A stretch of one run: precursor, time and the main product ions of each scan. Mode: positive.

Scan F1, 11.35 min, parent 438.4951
**MAJOR (> 10 %)** 98.983; 140.108; 186.222; 195.126; 207.020; 210.996; 213.121; 226.949; 265.959; 301.174; 304.968; 314.024; 315.158; 315.189; 322.864; 365.423; 371.781; 390.229; 394.874; 405.272; 406.220; 406.712; 415.497; 435.303; 435.824; 436.275; 436.304

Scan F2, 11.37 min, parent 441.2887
**MAJOR (> 10 %)** 438.242; 438.503; 439.243; 439.507
**MINOR (≤ 10 %)** 213.156; 238.952; 274.698; 301.172; 304.963; 355.913; 400.343; 432.210; 438.768; 439.209; 439.344

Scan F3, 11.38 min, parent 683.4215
**MAJOR (> 10 %)** 150.129; 158.966; 207.952; 221.087; 226.953; 233.185; 266.150; 268.000; 285.006; 295.100; 341.018; 344.010; 346.810; 353.222; 389.325; 395.757; 421.932; 429.079; 432.107; 437.148; 446.898; 496.567; 523.598; 529.343; 551.831; 554.195; 571.357; 584.880; 598.928; 606.418; 615.149; 634.206; 665.487; 679.483; 681.398; 681.408

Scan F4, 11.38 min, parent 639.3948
**MAJOR (> 10 %)** 122.102; 132.983; 158.963; 199.102; 226.953; 227.959; 246.099; 251.142; 283.262; 301.172; 331.106; 362.940; 375.193; 391.201; 404.908; 432.922; 437.148; 437.868; 498.653; 514.254; 558.434; 559.403; 569.312; 569.359; 570.316; 573.402; 588.308; 592.608; 595.504; 597.511; 606.898; 623.475; 635.730; 637.393; 637.457; 637.493

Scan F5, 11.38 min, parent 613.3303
**MAJOR (> 10 %)** 158.963; 227.113; 346.228; 474.927; 527.202; 611.176; 611.652; 613.339
**MINOR (≤ 10 %)** 209.041; 237.070; 267.004; 271.121; 287.016; 310.279; 326.055; 335.211; 356.070; 360.289; 375.112; 377.239; 385.255; 388.878; 400.988; 406.006; 430.908; 506.578; 551.481; 567.572; 570.349; 577.119; 586.239; 597.589; 609.682; 610.171; 610.582; 611.324

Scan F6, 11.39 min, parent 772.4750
**MAJOR (> 10 %)** 158.961; 165.011; 201.129; 226.953; 234.152; 250.172; 253.165; 259.169; 322.210; 349.904; 362.929; 369.199; 383.246; 401.950; 430.914; 453.286; 469.325; 489.324; 494.573; 498.903; 499.888; 511.824; 566.904; 599.420; 634.879; 638.911; 685.209; 693.989; 699.453; 702.871; 710.010
**MINOR (≤ 10 %)** 206.133; 301.179; 432.918; 569.356; 577.071

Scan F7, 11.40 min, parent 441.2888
**MAJOR (> 10 %)** 438.237; 438.502; 439.234; 439.507
**MINOR (≤ 10 %)** 203.067; 213.068; 214.220; 243.133; 245.101; 248.214; 266.968; 275.014; 301.176; 329.174; 350.332; 357.250; 375.262; 384.412; 399.201; 406.723; 410.187; 438.389; 439.305

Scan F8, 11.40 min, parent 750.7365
**MAJOR (> 10 %)** 709.380; 710.382; 711.379; 712.382; 747.848
**MINOR (≤ 10 %)** 266.169; 362.931; 561.358; 712.212; 713.385; 746.836; 748.846

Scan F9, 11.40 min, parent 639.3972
**MAJOR (> 10 %)** 59.926; 169.076; 184.901; 194.098; 215.104; 217.096; 227.950; 265.961; 271.141; 283.261; 287.110; 287.157; 294.943; 298.020; 311.297; 330.168; 371.217; 388.367; 433.067; 441.298; 452.219; 459.285; 500.856; 520.569; 540.806; 546.439; 555.343; 569.314; 570.317; 571.357; 585.853; 618.416; 636.367; 636.669; 637.386; 637.458

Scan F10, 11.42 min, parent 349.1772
**MAJOR (> 10 %)** 101.045; 160.125; 197.980; 226.954; 230.167; 232.055; 265.965; 346.302; 347.132; 347.165; 347.254; 347.348

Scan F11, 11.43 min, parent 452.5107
**MAJOR (> 10 %)** 452.517
**MINOR (≤ 10 %)** 129.991; 182.888; 216.932; 218.018; 228.952; 240.274; 242.282; 256.298; 257.113; 271.124; 273.058; 321.186; 338.345; 368.350; 382.277; 385.174; 449.217; 450.204; 450.422; 450.490

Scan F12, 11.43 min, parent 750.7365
**MAJOR (> 10 %)** 226.952; 709.379; 710.384; 711.379; 712.372; 746.846; 747.858; 748.841; 750.747
**MINOR (≤ 10 %)** 158.964; 227.950; 274.827; 345.029; 347.255; 373.248; 390.862; 402.249; 430.911; 453.303; 474.934; 519.838; 540.871; 563.407; 568.725; 580.945; 605.913; 619.892; 626.415; 648.758; 682.419; 685.798; 700.701; 711.670; 741.866; 747.618; 747.983

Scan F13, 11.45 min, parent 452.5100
**MAJOR (> 10 %)** 149.019; 173.028; 207.106; 216.929; 241.271; 242.273; 244.232; 247.087; 256.265; 281.135; 304.973; 343.139; 368.171; 369.149; 375.173; 377.289; 382.300; 383.196; 385.142; 385.229; 411.260; 413.273; 414.273; 432.409; 436.291; 448.789; 449.273; 450.232

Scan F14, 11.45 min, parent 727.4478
**MAJOR (> 10 %)** 158.963; 216.915; 226.948; 243.940; 252.872; 252.909; 284.838; 293.171; 313.186; 317.129; 319.227; 340.005; 340.332; 358.154; 362.939; 383.215; 421.168; 430.923; 456.828; 457.934; 459.272; 478.684; 494.576; 555.301; 594.848; 655.523; 657.366; 663.922; 677.137; 677.784; 685.441; 686.423; 706.731; 725.218; 725.388; 725.667

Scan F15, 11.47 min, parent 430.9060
**MAJOR (> 10 %)** 158.962; 226.951; 429.317
**MINOR (≤ 10 %)** 227.951; 294.938; 362.926; 429.268

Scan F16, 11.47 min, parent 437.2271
**MAJOR (> 10 %)** 156.105; 184.891; 186.224; 214.230; 214.891; 226.948; 229.069; 232.975; 242.290; 252.872; 261.974; 265.963; 271.311; 301.172; 302.168; 313.164; 320.863; 342.085; 351.339; 374.272; 387.242; 387.928; 390.146; 399.244; 406.222; 434.128; 434.290; 435.208; 435.244; 435.286

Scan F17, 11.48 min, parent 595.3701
**MAJOR (> 10 %)** 141.054; 155.063; 158.900; 158.966; 170.098; 184.899; 215.084; 226.953; 254.278; 296.294; 309.078; 311.107; 321.235; 345.011; 346.787; 362.918; 389.851; 391.208; 430.908; 439.460; 457.843; 460.937; 465.207; 492.555; 498.351; 525.287; 526.294; 527.297; 534.538; 547.296; 577.520; 592.418; 592.647; 592.864; 593.340; 593.756

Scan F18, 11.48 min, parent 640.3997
**MAJOR (> 10 %)** 158.965; 205.086; 224.251; 226.951; 227.191; 229.157; 239.962; 264.263; 265.968; 267.964; 283.264; 284.163; 301.174; 311.307; 318.868; 354.888; 357.074; 361.276; 382.230; 405.348; 430.917; 439.782; 469.919; 503.893; 518.373; 569.307; 570.314; 573.047; 573.487; 590.332; 597.472; 634.897; 637.370; 637.456; 637.643; 638.678

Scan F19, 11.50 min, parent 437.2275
**MAJOR (> 10 %)** 149.026; 184.887; 188.816; 238.786; 266.968; 280.078; 320.865; 327.339; 346.154; 371.175; 380.077; 388.858; 430.263; 434.294; 435.224; 435.283

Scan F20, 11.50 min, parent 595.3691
**MAJOR (> 10 %)** 158.963; 184.896; 226.949; 252.880; 284.113; 317.136; 362.923; 460.922; 525.284; 525.713; 547.270; 550.593; 595.376
**MINOR (≤ 10 %)** 117.098; 174.079; 184.879; 254.138; 254.284; 282.318; 325.046; 347.174; 390.858; 429.108; 469.281; 510.267; 527.295; 537.446; 554.485; 556.474; 561.325; 576.354; 587.926; 592.420; 592.554; 593.370; 593.645

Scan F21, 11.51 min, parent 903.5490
**MAJOR (> 10 %)** 158.963; 178.094; 226.950; 253.070; 256.976; 325.064; 348.220; 362.925; 366.191; 373.933; 379.263; 397.266; 430.912; 461.239; 484.344; 492.340; 495.578; 500.909; 522.250; 522.591; 542.770; 547.246; 566.890; 591.392; 634.875; 685.969; 702.862; 750.488; 770.846; 834.790; 838.852; 899.758; 901.131
**MINOR (≤ 10 %)** 453.307; 457.282; 498.902

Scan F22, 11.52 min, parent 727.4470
**MAJOR (> 10 %)** 175.129; 175.957; 184.888; 226.950; 253.166; 270.329; 320.865; 336.334; 349.897; 356.217; 490.302; 494.555; 516.540; 524.831; 526.818; 537.908; 592.816; 652.434; 655.534; 657.367; 658.362; 685.434; 686.425; 713.078; 713.737; 715.648; 721.142; 724.416; 724.472; 724.670; 724.986; 725.236; 725.479; 725.657; 725.703; 725.759

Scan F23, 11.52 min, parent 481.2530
**MAJOR (> 10 %)** 441.296; 442.298; 481.260
**MINOR (≤ 10 %)** 107.007; 158.961; 226.268; 265.961; 278.183; 280.251; 283.144; 331.178; 337.119; 340.211; 364.899; 394.218; 401.000; 413.257; 419.221; 420.412; 438.472; 478.240; 478.537; 478.780; 479.089; 479.203; 479.255; 479.325

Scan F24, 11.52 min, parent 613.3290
**MAJOR (> 10 %)** 137.055; 188.986; 222.093; 226.953; 242.925; 270.980; 282.054; 282.311; 284.049; 296.936; 304.973; 307.966; 317.118; 341.004; 355.070; 366.412; 427.193; 430.920; 443.136; 474.119; 486.252; 491.179; 502.849; 521.591; 571.471; 593.655; 594.571; 596.543; 609.457; 610.041; 610.203; 610.364; 610.457; 611.206; 611.378; 611.475

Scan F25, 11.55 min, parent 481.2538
**MAJOR (> 10 %)** 149.019; 246.062; 263.164; 266.962; 286.257; 343.054; 343.991; 377.146; 392.880; 397.156; 410.409; 411.737; 413.252; 419.226; 436.479; 441.127; 441.300; 442.303; 443.312; 460.216; 464.487; 477.192; 478.458; 479.257; 479.294; 479.342; 479.416; 479.508

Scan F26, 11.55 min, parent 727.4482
**MAJOR (> 10 %)** 56.967; 157.102; 158.971; 177.110; 189.052; 200.954; 208.138; 216.930; 226.953; 252.875; 253.874; 285.178; 306.132; 321.871; 336.922; 362.920; 404.924; 430.918; 435.880; 454.122; 469.933; 476.809; 480.557; 494.325; 504.334; 590.284; 597.001; 628.410; 659.448; 660.799; 713.674; 723.582; 724.483; 724.980; 725.454; 725.507

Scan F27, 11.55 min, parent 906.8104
**MAJOR (> 10 %)** 158.966; 223.138; 226.951; 294.942; 301.193; 362.923; 363.931; 401.947; 408.010; 494.562; 498.897; 566.891; 634.881; 702.859; 770.851; 903.573; 904.566
**MINOR (≤ 10 %)** 210.113; 233.169; 292.964; 309.211; 427.152; 437.150; 460.227; 473.187; 498.814; 526.827; 583.241; 598.865; 621.405; 635.931; 824.861; 839.842; 904.134; 904.650; 904.990

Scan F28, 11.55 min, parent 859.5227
**MAJOR (> 10 %)** 203.129; 226.950; 233.808; 311.938; 362.924; 387.235; 417.243; 424.265; 441.293; 466.324; 516.916; 583.877; 650.895; 728.473; 754.535; 765.277; 795.051; 813.043; 813.542; 823.530; 824.072; 831.585; 857.656; 859.536
**MINOR (≤ 10 %)** 171.104; 245.163; 312.964; 361.238; 474.929; 504.086; 521.178; 548.372; 619.407; 657.385; 826.600; 855.741

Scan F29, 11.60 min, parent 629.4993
**MAJOR (> 10 %)** 150.094; 226.951; 626.410; 627.384; 627.480; 629.508
**MINOR (≤ 10 %)** 158.961; 201.081; 214.150; 229.081; 275.864; 290.974; 336.378; 336.947; 363.162; 376.867; 385.173; 387.250; 409.204; 430.911; 463.187; 465.052; 489.887; 506.327; 541.857; 550.583; 559.224; 563.855; 595.872; 605.829; 606.736; 614.452; 617.406; 626.479; 626.639; 627.343

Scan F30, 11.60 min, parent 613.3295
**MAJOR (> 10 %)** 158.965; 171.135; 175.005; 175.139; 226.954; 240.202; 255.253; 258.084; 261.127; 271.108; 282.311; 293.147; 296.352; 297.340; 327.973; 342.011; 360.251; 388.862; 401.947; 405.965; 435.136; 441.263; 441.319; 443.282; 482.270; 509.579; 529.255; 551.246; 569.470; 575.379; 578.879; 610.676; 611.333; 611.420; 611.545; 611.673

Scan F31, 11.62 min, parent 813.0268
**MAJOR (> 10 %)** 129.986; 158.968; 200.965; 226.949; 265.959; 270.990; 294.943; 355.237; 362.941; 389.264; 425.980; 430.914; 437.152; 469.917; 522.591; 550.350; 551.401; 557.384; 598.372; 626.405; 644.618; 657.427; 691.469; 739.980; 745.994; 776.023; 776.771; 798.280; 799.276; 800.891; 801.032; 809.012; 809.572; 809.923; 811.496; 813.038

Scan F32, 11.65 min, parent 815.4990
**MAJOR (> 10 %)** 226.951; 290.194; 410.272; 498.916; 811.636; 812.541; 812.786; 813.045; 813.283; 813.549; 815.506
**MINOR (≤ 10 %)** 93.859; 131.103; 158.964; 219.110; 284.167; 285.181; 287.184; 299.141; 337.203; 468.303; 483.793; 540.904; 548.685; 557.334; 561.245; 620.923; 628.420; 707.451; 725.242; 776.013; 776.513; 788.649; 798.354; 802.515; 813.779

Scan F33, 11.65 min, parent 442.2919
**MAJOR (> 10 %)** 114.123; 129.073; 129.989; 151.120; 159.111; 184.890; 185.890; 238.903; 260.890; 275.114; 287.113; 289.154; 306.968; 316.268; 326.238; 399.981; 406.210; 429.113; 439.241; 439.501; 439.782; 440.239; 440.279; 440.496

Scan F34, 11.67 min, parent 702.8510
**MAJOR (> 10 %)** 156.997; 158.964; 209.078; 226.952; 271.085; 291.881; 361.185; 362.928; 409.253; 418.769; 430.914; 431.927; 498.903; 500.905; 519.820; 520.333; 566.892; 632.052; 644.462; 685.933; 699.374; 699.432
**MINOR (≤ 10 %)** 164.920; 172.983; 179.067; 294.940; 334.202; 366.893; 385.209; 445.258; 484.975; 519.244; 542.854; 568.901; 580.298; 699.614

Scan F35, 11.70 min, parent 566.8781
**MAJOR (> 10 %)** 89.069; 90.975; 111.118; 129.986; 158.964; 226.952; 228.960; 240.261; 242.246; 254.281; 255.291; 265.959; 268.306; 270.325; 282.310; 284.296; 285.319; 291.226; 294.939; 295.093; 312.278; 320.259; 362.927; 363.929; 393.910; 430.916; 464.517; 465.203; 465.519; 467.533; 498.902; 499.899; 522.554; 523.560; 564.595; 565.350

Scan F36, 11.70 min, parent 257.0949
**MAJOR (> 10 %)** 257.098
**MINOR (≤ 10 %)** 212.131; 213.011; 213.148; 219.063; 238.048; 239.149; 240.224; 247.722

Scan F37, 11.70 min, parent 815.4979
**MAJOR (> 10 %)** 177.112; 209.038; 226.954; 243.953; 280.182; 310.932; 326.868; 360.263; 431.780; 432.914; 455.331; 461.288; 494.989; 498.892; 525.376; 575.017; 595.373; 599.864; 618.422; 632.938; 649.413; 663.846; 677.805; 719.823; 737.528; 754.606; 776.267; 776.351; 807.785; 809.081; 812.532; 812.798; 813.042; 813.302; 813.551; 813.728

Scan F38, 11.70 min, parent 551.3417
**MAJOR (> 10 %)** 187.059; 199.096; 232.116; 243.124; 243.943; 247.203; 256.267; 269.158; 278.100; 282.320; 287.141; 299.231; 303.145; 313.179; 345.903; 377.169; 416.321; 417.244; 430.900; 469.942; 477.271; 481.263; 482.260; 483.268; 503.232; 509.971; 515.889; 537.502; 548.394; 548.573; 548.610; 549.226; 549.343; 549.375; 549.454; 549.569

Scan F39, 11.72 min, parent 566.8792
**MAJOR (> 10 %)** 129.988; 158.964; 159.970; 226.951; 256.265; 265.961; 285.141; 292.930; 294.939; 296.747; 362.927; 363.944; 430.915; 483.184; 522.561; 523.570; 563.426; 564.343; 564.605; 565.315; 565.370
**MINOR (≤ 10 %)** 90.976; 157.082; 202.118; 227.944; 231.083; 254.284; 255.291; 364.930; 430.966; 498.910; 502.282; 520.570; 525.533; 549.422; 563.837

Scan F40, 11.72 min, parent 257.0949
**MAJOR (> 10 %)** 133.088; 172.071; 185.094; 187.054; 190.909; 198.114; 208.178; 215.034; 215.130

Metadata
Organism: Cyanobacteria
Instrument: maXis
Preparation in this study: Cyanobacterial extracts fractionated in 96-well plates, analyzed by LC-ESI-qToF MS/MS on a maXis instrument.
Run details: method: LC-ESI-qToF MS/MS, maXis
Study: Cyanobacteria
